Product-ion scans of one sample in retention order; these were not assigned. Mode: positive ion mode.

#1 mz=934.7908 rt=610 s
(293.2259,19)  (311.2461,17)  (575.4901,17)  (589.5165,233)  (606.6154,70)
(613.5121,46)  (623.4853,19)  (623.5154,20)  (635.4851,14)  (637.4979,19)
(637.5201,24)  (647.4942,37)  (647.5164,21)  (649.5176,43)  (916.8552,86)
(917.7488,51)  (927.7440,325)  (934.7847,999)

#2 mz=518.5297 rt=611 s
(195.0370,41)  (252.2650,501)  (252.2837,186)  (518.5303,999)

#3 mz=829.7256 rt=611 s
(243.2138,14)  (261.2229,62)  (313.2747,32)  (317.2460,19)  (317.2710,14)
(499.4492,28)  (517.4597,13)  (545.4976,18)  (547.4587,24)  (551.5002,146)
(563.4073,12)  (573.4877,260)  (575.5188,24)  (577.5192,16)  (601.5308,21)
(811.7164,97)  (827.0733,12)  (829.7234,999)

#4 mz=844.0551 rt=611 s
(165.0922,523)  (237.2396,628)  (264.2759,662)  (601.5058,999)

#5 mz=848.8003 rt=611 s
(547.4708,59)  (548.4728,131)  (549.4816,243)  (550.4894,363)  (551.4941,428)
(552.5059,271)  (553.5113,266)  (573.4875,206)  (574.4902,725)  (575.4940,999)
(576.5079,255)  (577.5105,390)  (578.5246,69)  (579.5211,62)  (602.5225,96)
(603.5266,134)  (813.7242,76)  (831.7322,238)

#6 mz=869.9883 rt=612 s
(262.2504,225)  (264.2679,625)  (265.2725,268)  (266.2805,272)  (548.4757,130)
(550.4772,98)  (551.4993,522)  (552.4943,522)  (553.5037,196)  (573.4631,199)
(574.4816,599)  (574.5091,133)  (575.4968,999)  (577.5035,200)  (577.5260,515)
(587.5845,202)  (588.5961,659)  (589.6154,472)

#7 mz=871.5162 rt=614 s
(243.2081,109)  (261.2186,69)  (261.2314,113)  (313.2665,62)  (573.4889,199)
(575.4952,491)  (577.5051,147)  (577.5315,221)  (599.5015,875)  (601.5421,64)
(837.7460,76)  (855.7397,999)  (855.7759,77)

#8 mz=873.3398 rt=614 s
(573.4873,347)  (575.5020,999)  (577.5181,405)  (599.5023,855)  (601.5183,101)
(837.7326,51)  (855.7419,331)

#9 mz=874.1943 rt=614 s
(261.2213,43)  (573.4868,179)  (574.4904,367)  (575.5031,516)  (576.5060,999)
(577.5181,238)  (578.5217,445)  (599.5028,411)  (600.5063,941)  (601.5168,51)
(602.5217,110)  (838.7361,74)  (856.7462,433)

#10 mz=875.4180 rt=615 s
(263.2318,57)  (313.2754,73)  (573.4895,170)  (574.4876,382)  (575.5004,688)
(576.5024,936)  (577.5119,999)  (578.5181,580)  (579.5244,399)  (599.5001,300)
(600.5070,813)  (601.5107,873)  (602.5150,136)  (603.5266,121)  (857.7457,680)
(858.7516,69)  (873.7695,103)  (873.8046,56)

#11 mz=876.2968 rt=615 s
(573.4879,121)  (574.4836,121)  (575.4930,387)  (576.5009,696)  (577.5102,939)
(578.5132,999)  (579.5222,348)  (579.5522,104)  (580.5272,422)  (599.4988,93)
(600.5067,345)  (601.5123,733)  (602.5095,824)  (603.5248,103)  (840.7495,175)
(858.7517,781)  (872.9958,81)  (874.7669,87)

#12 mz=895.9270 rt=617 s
(262.2540,314)  (263.2540,284)  (264.2668,181)  (577.5295,213)  (578.5248,176)
(579.5164,341)  (580.5219,348)  (590.5187,340)  (599.5041,299)  (600.5071,208)
(613.5963,210)  (614.6191,198)  (615.6152,174)  (625.5076,166)  (830.6423,191)
(878.7269,240)  (892.7340,999)  (892.7970,176)

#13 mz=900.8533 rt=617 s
(575.5008,86)  (576.5060,182)  (577.5104,220)  (578.5210,99)  (579.5246,93)
(598.4880,215)  (599.4971,435)  (600.5053,687)  (601.5106,933)  (602.5208,800)
(603.5256,963)  (604.5366,510)  (605.5393,579)  (626.5192,203)  (627.5239,263)
(865.7518,144)  (883.7634,999)  (897.9252,67)

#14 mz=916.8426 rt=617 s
(264.2693,65)  (575.5021,195)  (576.5157,68)  (579.5303,68)  (599.5028,164)
(600.5042,199)  (601.5130,557)  (602.5172,239)  (603.5251,486)  (604.5355,161)
(605.5414,238)  (612.6082,76)  (614.6204,94)  (626.5200,86)  (627.5148,88)
(898.8536,293)  (899.7737,81)  (916.8387,999)

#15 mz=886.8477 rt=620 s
(587.5022,298)  (589.5176,999)  (591.5333,125)  (599.5021,562)  (601.5172,222)
(613.5171,53)  (869.7565,278)

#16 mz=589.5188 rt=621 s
(67.0611,24)  (201.0443,121)  (395.0728,209)  (589.5215,999)

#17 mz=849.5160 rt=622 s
(549.4875,308)  (550.4915,123)  (551.5035,625)  (552.5061,263)  (575.5029,999)
(576.5054,571)  (577.5179,221)  (578.5200,79)  (603.5349,68)

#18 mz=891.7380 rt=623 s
(135.1166,41)  (239.2359,97)  (245.2261,80)  (247.2404,63)  (263.2364,148)
(265.2519,170)  (313.2734,106)  (319.2644,44)  (337.2719,62)  (339.2890,92)
(573.6865,71)  (575.4988,978)  (577.5140,933)  (601.5147,999)  (603.5297,323)
(857.7581,131)  (874.7841,55)

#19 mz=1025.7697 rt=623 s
(168.9899,53)  (195.0361,999)  (603.5127,202)  (647.4945,235)  (879.7507,61)
(929.7352,449)  (929.7637,570)  (929.8139,188)  (1025.7719,930)

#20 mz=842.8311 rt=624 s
(236.2372,62)  (264.2668,130)  (586.5882,165)  (586.6174,28)  (614.6205,43)
(842.8291,999)

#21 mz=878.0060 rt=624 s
(575.5009,118)  (576.5054,457)  (577.5096,898)  (578.5151,999)  (579.5240,775)
(580.5270,592)  (601.5170,90)  (602.5216,448)  (603.5245,924)  (604.5280,826)
(605.5375,41)  (606.5424,41)  (860.7668,250)  (875.0063,47)

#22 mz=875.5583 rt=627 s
(313.2756,47)  (551.5035,46)  (573.4872,100)  (574.4909,92)  (575.5012,673)
(576.5052,762)  (577.5167,794)  (578.5214,801)  (579.5344,94)  (580.5352,80)
(601.5170,832)  (602.5210,999)  (603.5343,97)  (604.5373,117)  (840.7617,53)
(857.7592,74)  (858.7664,212)

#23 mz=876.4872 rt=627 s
(574.4889,69)  (575.4980,404)  (576.5040,878)  (577.5159,498)  (578.5203,893)
(579.5226,203)  (580.5273,81)  (581.5483,60)  (601.5160,376)  (602.5212,999)
(603.5256,182)  (604.5327,75)  (605.5344,49)  (840.7369,50)  (841.7434,41)
(858.7677,165)  (859.7598,67)

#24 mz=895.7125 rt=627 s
(262.2543,118)  (264.2680,999)  (265.2701,306)  (392.3850,103)  (613.6140,151)
(614.6240,368)  (615.6255,808)

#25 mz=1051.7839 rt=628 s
(116.9728,60)  (168.9842,60)  (195.0358,804)  (601.5309,56)  (627.5291,66)
(915.8044,42)  (1051.7749,999)

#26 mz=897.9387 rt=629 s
(264.2722,138)  (265.2708,53)  (575.4983,64)  (576.5053,80)  (598.4891,41)
(599.5035,85)  (600.5109,221)  (601.5161,57)  (602.5203,86)  (612.5006,102)
(616.6343,99)  (617.6260,41)  (624.5005,86)  (627.5327,47)  (880.7347,84)
(880.7719,66)  (894.7592,999)  (894.9242,70)

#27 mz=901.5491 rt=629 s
(261.2230,52)  (339.2909,71)  (551.5013,69)  (575.5012,48)  (577.5184,274)
(578.5239,149)  (599.5011,638)  (600.5041,486)  (601.5177,874)  (602.5221,605)
(603.5333,999)  (604.5364,796)  (605.5480,292)  (606.5501,165)  (627.5340,302)
(628.5339,232)  (883.7745,373)  (884.7758,512)

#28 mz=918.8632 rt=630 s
(577.5139,74)  (603.5310,309)  (608.6161,45)  (618.6213,49)  (621.4700,44)
(625.5160,55)  (636.6280,64)  (828.6516,67)  (858.7073,90)  (900.7557,71)
(900.8745,325)  (905.7529,999)  (918.8651,633)

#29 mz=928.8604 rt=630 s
(577.5163,215)  (578.5214,399)  (579.5236,363)  (599.5026,147)  (603.5302,218)
(604.5376,295)  (605.5404,288)  (626.5207,124)  (627.5309,385)  (628.5371,531)
(629.5423,730)  (630.5518,236)  (631.5599,453)  (653.5493,118)  (654.5521,296)
(655.5552,373)  (893.7848,101)  (911.7972,999)

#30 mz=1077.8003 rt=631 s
(116.9682,66)  (195.0356,999)  (931.7587,125)  (1000.7852,43)  (1030.8539,122)
(1077.7947,767)

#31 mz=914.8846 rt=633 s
(589.5164,116)  (591.5331,134)  (599.5004,208)  (601.5164,580)  (603.5301,140)
(613.5158,55)  (615.5313,878)  (617.5465,999)  (619.5665,49)  (627.5322,201)
(629.5519,60)  (632.6298,148)  (634.6464,229)  (641.5485,55)  (650.6417,52)
(652.6588,54)  (896.8766,170)  (897.7888,335)

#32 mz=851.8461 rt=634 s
(551.5044,331)  (552.5075,579)  (577.5195,546)  (578.5232,999)

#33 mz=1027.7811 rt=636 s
(116.9679,59)  (195.0345,800)  (577.5129,181)  (603.5339,141)  (957.7245,84)
(957.7892,999)  (997.7662,57)  (1027.7865,319)

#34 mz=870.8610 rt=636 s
(264.2679,236)  (392.3855,14)  (575.5024,12)  (586.5919,10)  (588.5994,13)
(599.5023,11)  (603.5294,10)  (614.6225,190)  (868.0861,17)  (870.8610,999)

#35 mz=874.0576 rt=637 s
(264.2691,145)  (265.2711,177)  (266.2764,144)  (574.4863,189)  (575.5042,585)
(576.4990,999)  (576.5381,189)  (577.5226,129)  (578.5134,92)  (599.5013,320)
(600.5082,555)  (614.6321,171)  (615.6203,171)  (616.6379,181)  (617.6369,324)
(856.7401,351)  (856.7579,112)  (870.7513,136)

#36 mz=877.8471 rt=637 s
(575.5019,171)  (576.5061,297)  (577.5179,658)  (578.5211,999)  (579.5331,160)
(580.5370,276)  (603.5338,500)  (604.5375,879)  (860.7755,67)

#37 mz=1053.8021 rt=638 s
(116.9662,87)  (168.9819,70)  (195.0349,794)  (679.5620,55)  (1053.8176,999)

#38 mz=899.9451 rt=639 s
(265.2719,66)  (576.4964,81)  (577.5060,103)  (578.5215,162)  (599.5049,465)
(600.5038,650)  (601.5153,590)  (601.5572,68)  (602.5179,999)  (603.5357,130)
(604.5382,192)  (617.5390,209)  (617.6309,80)  (625.5170,157)  (882.7551,485)
(882.7876,73)  (885.8148,110)  (899.9399,115)

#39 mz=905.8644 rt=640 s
(575.4997,82)  (576.5031,151)  (601.5178,64)  (602.5215,312)  (603.5247,779)
(604.5317,994)  (605.5397,959)  (606.5453,999)  (607.5554,571)  (608.5589,581)
(631.5572,102)  (632.5640,165)  (870.7871,40)  (888.7971,203)  (902.9405,42)

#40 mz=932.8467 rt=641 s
(528.2015,21)  (601.5194,39)  (602.5169,82)  (603.5247,77)  (604.5293,12)
(605.5439,18)  (606.5464,15)  (608.5588,12)  (629.5367,13)  (630.5421,24)
(631.5521,47)  (632.5651,78)  (633.5718,111)  (634.5775,79)  (635.5825,80)
(647.5055,13)  (915.8210,57)  (932.8464,999)

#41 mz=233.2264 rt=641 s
(79.0611,64)  (81.0813,32)  (107.0835,215)  (137.1305,42)  (149.1310,44)
(149.1405,132)  (163.1499,252)  (233.2246,999)

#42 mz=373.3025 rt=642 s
(116.9656,590)  (149.1232,999)  (268.9872,447)

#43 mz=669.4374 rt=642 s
(369.3479,430)  (370.3544,732)  (371.3559,999)  (372.3599,450)  (651.5848,58)

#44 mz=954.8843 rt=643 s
(315.2681,59)  (343.2985,53)  (577.5185,461)  (597.4847,131)  (599.5011,207)
(601.5172,60)  (603.5317,183)  (605.5490,517)  (627.5337,120)  (629.5483,84)
(631.5641,151)  (653.5479,476)  (655.5638,947)  (657.5809,492)  (659.5955,179)
(681.5779,466)  (919.8100,92)  (937.8195,999)

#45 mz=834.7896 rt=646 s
(184.0736,350)  (345.2103,40)  (416.3651,44)  (418.3651,89)  (506.3181,73)
(535.5082,126)  (537.4685,176)  (537.5298,584)  (561.5222,999)  (563.5488,283)
(575.5045,255)  (577.5400,52)  (589.5502,235)  (591.5706,106)  (774.5929,166)
(816.6609,93)  (834.7900,486)

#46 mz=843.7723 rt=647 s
(83.0881,17)  (179.1113,6)  (195.0366,19)  (527.4789,42)  (563.5371,22)
(565.4508,43)  (565.5590,54)  (573.4893,43)  (587.5386,137)  (587.5497,22)
(658.6046,47)  (843.7778,999)

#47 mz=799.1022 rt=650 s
(217.0179,569)  (411.0465,999)  (587.0560,75)  (605.0722,276)  (799.1041,114)

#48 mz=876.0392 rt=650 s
(575.4983,449)  (576.5059,974)  (577.5179,411)  (578.5220,783)  (601.5173,440)
(602.5206,999)  (603.5246,86)  (604.5306,93)  (605.5294,53)  (857.7144,80)
(858.7606,214)  (872.9999,66)

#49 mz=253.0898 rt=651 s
(59.0647,399)  (116.9693,779)  (134.9784,57)  (152.9905,51)  (195.0353,999)
(253.0904,41)

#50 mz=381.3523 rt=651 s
(81.0754,136)  (116.9663,41)  (135.1160,132)  (161.1317,144)  (195.0370,212)
(219.8831,421)  (255.2096,121)  (303.9663,165)  (303.9781,651)  (311.2691,201)
(320.9960,475)  (363.9901,434)  (381.3511,999)

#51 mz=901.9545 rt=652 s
(253.2524,135)  (327.2892,52)  (577.7130,66)  (579.5333,999)  (580.5555,235)
(580.7597,50)  (580.9125,101)  (601.5198,113)  (602.5215,213)  (603.5344,77)
(604.5381,134)  (884.7774,50)

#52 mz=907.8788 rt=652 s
(59.0644,455)  (577.5167,549)  (578.5214,708)  (579.5216,153)  (601.5305,99)
(603.5347,213)  (604.5419,264)  (605.5389,761)  (606.5472,826)  (607.5579,999)
(608.5676,874)  (609.5745,285)  (610.5721,143)  (632.5713,174)  (633.5777,321)
(634.5817,860)  (890.7724,121)  (904.9649,87)

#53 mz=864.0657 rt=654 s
(563.5403,457)  (564.5433,886)  (577.5164,98)  (578.5200,204)  (589.5545,436)
(590.5566,999)  (604.5391,51)  (846.7991,283)

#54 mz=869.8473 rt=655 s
(579.5309,112)  (580.5365,529)  (581.5388,999)  (582.5444,803)

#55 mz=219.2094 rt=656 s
(71.0872,49)  (79.0579,273)  (91.0558,361)  (93.0695,111)  (98.9769,619)
(107.0837,255)  (119.0988,210)  (121.1002,275)  (123.1154,43)  (135.1234,89)
(159.0181,145)  (159.0305,360)  (201.0438,245)  (219.2115,999)

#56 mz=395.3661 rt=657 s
(81.0786,43)  (98.9414,196)  (135.1160,110)  (140.9861,187)  (147.1176,48)
(161.1339,140)  (177.1601,42)  (201.0448,999)  (271.2442,52)  (297.2554,109)
(395.3653,982)

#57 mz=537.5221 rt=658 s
(85.1108,39)  (109.0963,30)  (123.1311,47)  (195.0347,20)  (537.5253,999)

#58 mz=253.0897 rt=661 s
(59.0643,396)  (116.9685,807)  (134.9787,88)  (195.0357,999)  (253.0909,75)

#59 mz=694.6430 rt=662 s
(253.2543,43)  (369.3495,189)  (579.5343,999)  (694.6390,71)

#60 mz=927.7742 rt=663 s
(578.5145,15)  (607.5574,22)  (628.5422,13)  (629.5421,21)  (759.6112,19)
(839.6318,48)  (911.7980,301)  (924.7831,12)  (927.7853,999)

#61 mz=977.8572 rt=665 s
(673.6144,13)  (783.6030,9)  (974.7205,6)  (975.8328,8)  (977.8480,999)

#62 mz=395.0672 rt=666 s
(98.9416,63)  (140.9859,102)  (158.9949,110)  (201.0441,999)  (395.0725,655)

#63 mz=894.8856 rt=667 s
(579.5323,447)  (593.5494,60)  (607.5637,999)  (621.5800,124)

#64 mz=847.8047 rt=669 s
(549.4815,108)  (549.5162,59)  (563.5426,321)  (565.5552,726)  (565.5864,149)
(573.4828,100)  (574.4883,263)  (574.5013,120)  (575.5063,140)  (577.5225,355)
(591.5700,999)  (602.5142,41)  (745.6204,205)  (787.6671,211)  (829.7469,72)
(830.7244,48)  (845.0932,97)  (847.8065,352)

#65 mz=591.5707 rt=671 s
(71.0877,33)  (155.1956,6)  (169.2116,27)  (591.5673,999)

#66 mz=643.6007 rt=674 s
(111.1147,8)  (217.1901,11)  (643.5984,999)

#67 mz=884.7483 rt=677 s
(456.3810,474)  (796.6177,31)  (824.5738,21)  (866.6733,22)  (866.6857,54)
(884.7546,999)

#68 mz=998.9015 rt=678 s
(575.4904,6)  (575.5114,20)  (599.5052,54)  (601.5217,40)  (603.5178,10)
(603.5356,18)  (698.6199,16)  (699.6233,102)  (700.6336,9)  (701.6405,112)
(701.7026,6)  (703.6570,16)  (703.6956,6)  (725.6443,22)  (727.6638,11)
(940.8404,6)  (981.8749,35)  (998.9040,999)

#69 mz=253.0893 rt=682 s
(59.0646,379)  (116.9691,750)  (134.9799,45)  (195.0366,999)  (253.0891,82)

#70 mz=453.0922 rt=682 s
(217.0174,348)  (259.0653,999)  (453.0910,196)

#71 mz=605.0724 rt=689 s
(217.0179,999)  (411.0451,928)  (605.0680,132)

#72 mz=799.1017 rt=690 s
(217.0178,576)  (411.0461,999)  (587.0590,80)  (605.0739,318)  (799.0974,125)

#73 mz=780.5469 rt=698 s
(146.9827,13)  (184.0735,16)  (575.5015,25)  (597.4823,101)  (721.4758,117)
(744.4639,24)  (745.6201,19)  (780.5499,999)

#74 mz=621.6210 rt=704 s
(57.0359,15)  (116.9688,32)  (195.0368,80)  (195.0520,17)  (252.9813,8)
(271.1964,12)  (279.1285,13)  (281.0112,8)  (309.0434,44)  (337.0761,18)
(385.2037,15)  (427.0208,16)  (433.1530,21)  (453.1294,21)  (509.1924,57)
(526.2169,17)  (591.3707,12)  (621.6166,999)

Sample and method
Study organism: Homo sapiens/Rattus norvegicus
Method: QTOF positive mode
Title: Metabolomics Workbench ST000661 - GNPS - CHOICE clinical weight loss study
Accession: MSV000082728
